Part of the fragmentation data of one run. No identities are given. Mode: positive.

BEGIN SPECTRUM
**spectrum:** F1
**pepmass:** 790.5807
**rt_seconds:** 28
# m/z intensité
728.7714 108
746.8123 108
761.7867 46
763.3122 46
768.3444 46
768.6890 46
768.7831 46
768.8379 46
772.7566 46
773.5463 46
781.7336 46
790.5717 569
790.5797 1000
END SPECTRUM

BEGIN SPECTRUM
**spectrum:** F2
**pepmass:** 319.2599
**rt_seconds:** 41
# m/z intensité
301.1257 57
301.1428 57
319.2568 1000
END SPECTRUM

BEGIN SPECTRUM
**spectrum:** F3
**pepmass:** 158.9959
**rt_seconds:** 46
# m/z intensité
54.9862 44
84.9619 93
98.9714 1000
98.9756 774
98.9784 818
158.9934 181
END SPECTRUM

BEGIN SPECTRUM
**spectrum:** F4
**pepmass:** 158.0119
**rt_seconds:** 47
# m/z intensité
54.9860 104
54.9934 79
97.9912 51
98.9726 429
98.9769 833
113.9845 51
158.0096 1000
158.0132 949
END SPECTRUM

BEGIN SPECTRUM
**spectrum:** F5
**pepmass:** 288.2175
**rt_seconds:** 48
# m/z intensité
85.0308 209
113.0586 102
159.1359 158
229.1412 102
271.2555 418
271.2602 209
271.2672 362
288.2183 1000
END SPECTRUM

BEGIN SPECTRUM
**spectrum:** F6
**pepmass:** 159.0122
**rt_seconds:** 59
# m/z intensité
74.0618 67
98.9716 532
98.9744 599
98.9772 1000
98.9842 201
159.0134 162
END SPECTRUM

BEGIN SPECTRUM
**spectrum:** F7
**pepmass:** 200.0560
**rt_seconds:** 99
# m/z intensité
98.9744 723
98.9772 1000
98.9828 332
139.9972 386
140.0039 609
140.0139 168
140.0357 109
158.9938 446
158.9973 446
159.0009 332
159.0312 500
159.0365 277
200.0555 386
END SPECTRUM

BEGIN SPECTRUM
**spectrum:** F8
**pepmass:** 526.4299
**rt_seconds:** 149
# m/z intensité
327.2044 81
509.3946 126
509.4009 166
509.4328 126
526.4260 1000
END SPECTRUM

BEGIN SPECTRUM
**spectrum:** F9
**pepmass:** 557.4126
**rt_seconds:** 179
# m/z intensité
498.3518 103
499.3332 211
499.3553 160
499.3711 160
548.8961 103
557.4062 526
557.4130 1000
557.4196 474
END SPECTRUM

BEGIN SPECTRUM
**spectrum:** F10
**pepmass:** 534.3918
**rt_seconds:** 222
# m/z intensité
104.1047 49
421.3145 49
441.2659 49
446.8364 49
446.9230 49
449.7921 49
451.2766 49
457.3145 49
474.1573 49
474.2096 49
534.3879 1000
END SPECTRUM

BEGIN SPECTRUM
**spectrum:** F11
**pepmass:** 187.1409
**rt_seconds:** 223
# m/z intensité
59.0631 141
59.9896 141
83.0451 141
88.0231 282
101.1106 141
104.9930 437
109.1212 141
110.1390 141
125.0059 141
127.0217 141
127.0870 141
127.9550 282
145.0992 437
187.1406 1000
END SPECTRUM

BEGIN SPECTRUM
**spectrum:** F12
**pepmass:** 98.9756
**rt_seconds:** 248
# m/z intensité
54.9850 123
54.9933 83
55.0049 40
72.0532 43
80.9725 40
96.9965 43
98.9740 1000
98.9782 781
END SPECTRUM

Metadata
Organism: Homo sapiens
Preparation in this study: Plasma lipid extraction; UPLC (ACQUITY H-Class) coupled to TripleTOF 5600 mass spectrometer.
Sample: clinical group: cervical intraepithelial neoplasia grade 2/3; material: plasma
Dataset: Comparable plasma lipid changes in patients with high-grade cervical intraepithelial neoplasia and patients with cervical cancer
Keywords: Cervical cancer, Lipid metabolism
